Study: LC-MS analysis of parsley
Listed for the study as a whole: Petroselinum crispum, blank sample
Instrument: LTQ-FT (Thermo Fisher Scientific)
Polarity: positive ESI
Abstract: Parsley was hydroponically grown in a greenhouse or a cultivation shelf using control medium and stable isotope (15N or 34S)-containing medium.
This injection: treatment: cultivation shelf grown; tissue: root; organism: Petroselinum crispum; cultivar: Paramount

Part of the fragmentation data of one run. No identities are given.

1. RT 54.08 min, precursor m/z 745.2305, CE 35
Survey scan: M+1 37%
271.0882 100, 272.1081 18, 433.1208 20, 434.2401 5, 565.3367 4, 583.2651 12, 584.3452 5, 727.2515 5, 728.3011 3.

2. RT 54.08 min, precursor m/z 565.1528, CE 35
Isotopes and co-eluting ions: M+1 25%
271.0936 100, 403.2471 4, 433.1381 42, 435.2678 6, 546.3159 6, 547.4069 4.

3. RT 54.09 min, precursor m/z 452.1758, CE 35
178.9861 5, 308.1146 30, 336.1803 7, 362.7653 8, 371.7792 22, 378.8503 65, 387.7792 29, 414.7097 16, 427.2932 6, 433.3606 6, 434.4476 5, 435.2278 5, 436.2708 100, 443.2239 6.

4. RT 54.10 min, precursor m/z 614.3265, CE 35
257.1718 44, 325.2440 24, 357.2895 20, 435.3322 21, 441.2630 13, 453.3439 15, 459.3214 15, 467.2000 18, 539.4118 33, 564.2936 27, 578.1453 14, 582.4231 25, 595.5667 34, 596.4586 100.

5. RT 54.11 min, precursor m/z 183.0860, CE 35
69.0460 4, 98.9659 3, 110.9552 3, 128.9545 11, 142.0053 3, 146.9736 61, 164.9626 100.

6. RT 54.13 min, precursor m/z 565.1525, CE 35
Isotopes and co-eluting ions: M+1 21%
271.0898 100, 403.2750 3, 433.1635 46, 435.2512 7, 546.3418 8, 547.3867 6.

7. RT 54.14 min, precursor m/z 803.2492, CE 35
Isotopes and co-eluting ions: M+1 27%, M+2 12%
271.1548 19, 291.2862 17, 323.3121 40, 365.4343 22, 491.2393 70, 519.2430 36, 581.1091 17, 599.3037 17, 635.2379 38, 670.1446 20, 755.0584 19, 767.2243 47, 784.4708 100, 785.3033 64.

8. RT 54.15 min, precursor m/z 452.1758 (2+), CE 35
308.1772 36, 371.7846 20, 378.8136 62, 387.8130 22, 414.6798 21, 433.2701 8, 434.2872 10, 435.2584 7, 436.2245 100, 443.3997 8, 467.3617 6, 564.3235 9, 596.3530 18, 761.3828 16.

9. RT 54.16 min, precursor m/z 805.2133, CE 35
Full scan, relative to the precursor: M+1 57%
271.1554 100, 313.2079 5, 431.2948 4, 433.3048 8, 492.1240 8, 519.1642 88, 521.1942 5, 557.3257 21, 607.4161 6, 643.4227 8, 768.4254 11, 772.2295 6, 786.5461 16, 787.4581 7.

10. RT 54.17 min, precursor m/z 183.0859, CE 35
68.9230 4, 111.0293 4, 129.0188 11, 141.9738 3, 146.9792 68, 165.0116 100.

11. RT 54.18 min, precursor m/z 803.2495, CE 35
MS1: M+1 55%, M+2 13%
271.2617 37, 312.7166 19, 323.2131 57, 491.1329 86, 511.4896 18, 585.3515 20, 635.2595 37, 641.3074 20, 654.2246 17, 759.4369 16, 766.1120 17, 767.2626 35, 784.5939 100, 785.5200 42.

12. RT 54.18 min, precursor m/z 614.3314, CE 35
215.0477 17, 357.1750 29, 435.3388 24, 459.2946 27, 467.2858 18, 484.5531 24, 485.3298 28, 539.4672 17, 549.8971 29, 579.5127 18, 582.3100 21, 595.1962 45, 596.3992 100, 597.2425 30.

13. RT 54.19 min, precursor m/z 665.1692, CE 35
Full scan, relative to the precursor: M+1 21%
270.1583 3, 285.1683 100, 447.2180 5, 489.1021 3, 533.2269 49, 579.1789 11.

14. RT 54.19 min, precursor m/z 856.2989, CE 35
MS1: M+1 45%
328.1976 29, 411.3516 20, 549.6693 19, 564.4800 20, 568.3309 18, 645.5786 18, 681.5054 19, 693.3061 18, 768.0977 21, 780.4483 24, 802.4927 32, 825.7711 19, 837.6635 59, 838.4308 100.

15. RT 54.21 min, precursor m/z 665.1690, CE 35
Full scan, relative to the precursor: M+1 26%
242.0909 3, 285.2054 100, 447.1476 7, 489.2145 4, 533.1830 47, 579.1835 8.

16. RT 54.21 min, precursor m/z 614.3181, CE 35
257.0901 19, 357.1340 12, 449.2911 11, 453.4268 15, 459.4019 21, 467.2562 27, 485.1083 27, 539.4121 18, 564.4612 17, 568.3495 13, 582.5135 12, 595.3010 43, 596.4357 100, 602.2509 12.

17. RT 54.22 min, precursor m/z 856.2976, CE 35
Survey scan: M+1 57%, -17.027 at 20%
423.3106 12, 467.4972 10, 533.3567 10, 548.8147 16, 553.2473 10, 564.3001 17, 680.3257 10, 709.4526 11, 762.3514 10, 784.1570 11, 810.2800 12, 825.4285 10, 837.3294 100, 838.4666 38.

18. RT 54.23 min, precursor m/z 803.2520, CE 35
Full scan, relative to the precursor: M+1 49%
271.1678 28, 313.0078 39, 323.1792 100, 491.1357 58, 581.3083 23, 623.4003 30, 627.3470 16, 649.8749 15, 671.1481 37, 758.6604 21, 766.7634 64, 767.4151 69, 784.6826 83, 785.5163 91.

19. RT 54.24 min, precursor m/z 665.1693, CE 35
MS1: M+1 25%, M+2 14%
242.1404 5, 270.0756 4, 285.1299 100, 447.0613 6, 533.1553 45, 579.1385 9.

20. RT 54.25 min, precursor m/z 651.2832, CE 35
271.1214 100, 433.1747 5, 475.1762 3, 519.1990 64, 565.1385 6.

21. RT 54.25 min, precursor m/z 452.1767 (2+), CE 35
308.1848 34, 371.7435 19, 378.7444 54, 379.3941 10, 387.7188 28, 414.6167 18, 434.3902 11, 435.2553 6, 436.2307 100, 436.8619 8, 443.2778 7, 564.2545 11, 596.3401 17, 761.3445 14.

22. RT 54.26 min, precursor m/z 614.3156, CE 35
325.0621 16, 357.2488 15, 436.3435 23, 459.2998 28, 482.7869 17, 485.1885 48, 527.3129 17, 539.3033 33, 540.1949 15, 564.3512 32, 582.3764 21, 595.4241 100, 596.4937 92, 605.0277 25.

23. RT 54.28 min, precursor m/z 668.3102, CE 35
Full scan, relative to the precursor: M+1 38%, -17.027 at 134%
285.1169 17, 286.2408 23, 287.1216 38, 474.1584 17, 490.1591 17, 520.5161 27, 521.3474 38, 536.2966 28, 538.3355 22, 539.4886 24, 646.4124 28, 649.6496 31, 650.5341 100, 651.3394 22.

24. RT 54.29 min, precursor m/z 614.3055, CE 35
256.9675 17, 325.2142 17, 449.2189 19, 459.1520 16, 467.3051 29, 485.2245 34, 539.2239 17, 553.3992 17, 564.4974 16, 582.4993 27, 583.8720 18, 595.5754 46, 596.4914 100, 602.5355 22.

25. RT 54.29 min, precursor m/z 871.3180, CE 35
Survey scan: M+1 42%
417.3352 13, 435.2411 32, 436.2990 14, 546.3245 17, 564.2751 45, 613.4385 20, 680.4490 10, 724.3644 72, 742.1522 100, 796.5604 19, 809.5483 11, 827.3523 20, 852.5096 21, 853.5928 35.

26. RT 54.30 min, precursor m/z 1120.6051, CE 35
526.2902 26, 579.5485 65, 592.3622 77, 655.1179 43, 778.1572 46, 806.3932 31, 860.7556 90, 890.1644 76, 923.0332 37, 987.3976 100, 994.1355 49, 1045.4974 37, 1101.6614 36, 1105.7432 99.

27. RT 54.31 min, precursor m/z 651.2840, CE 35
271.0989 100, 433.0779 5, 519.1461 61, 565.1353 4.

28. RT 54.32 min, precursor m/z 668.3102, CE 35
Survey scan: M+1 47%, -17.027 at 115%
286.2745 29, 360.3505 14, 371.3615 17, 478.9493 16, 520.6053 71, 521.4792 25, 538.4739 23, 539.2755 29, 592.4207 35, 603.9643 24, 606.6201 14, 649.4780 51, 650.2703 81, 650.9352 100.

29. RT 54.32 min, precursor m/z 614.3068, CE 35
257.1794 16, 357.1925 29, 435.2408 18, 441.1280 13, 484.5485 14, 485.3812 34, 525.3364 18, 539.0745 16, 558.3737 17, 570.4842 16, 578.5665 23, 581.7205 25, 595.3284 60, 596.3527 100.

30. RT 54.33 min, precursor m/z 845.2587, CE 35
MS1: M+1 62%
271.0862 30, 301.3403 55, 320.2085 22, 519.1431 59, 533.3265 22, 583.2134 22, 770.4163 38, 774.1737 22, 800.6277 24, 801.4136 98, 808.6417 58, 812.3843 33, 826.3559 100, 827.4911 77.
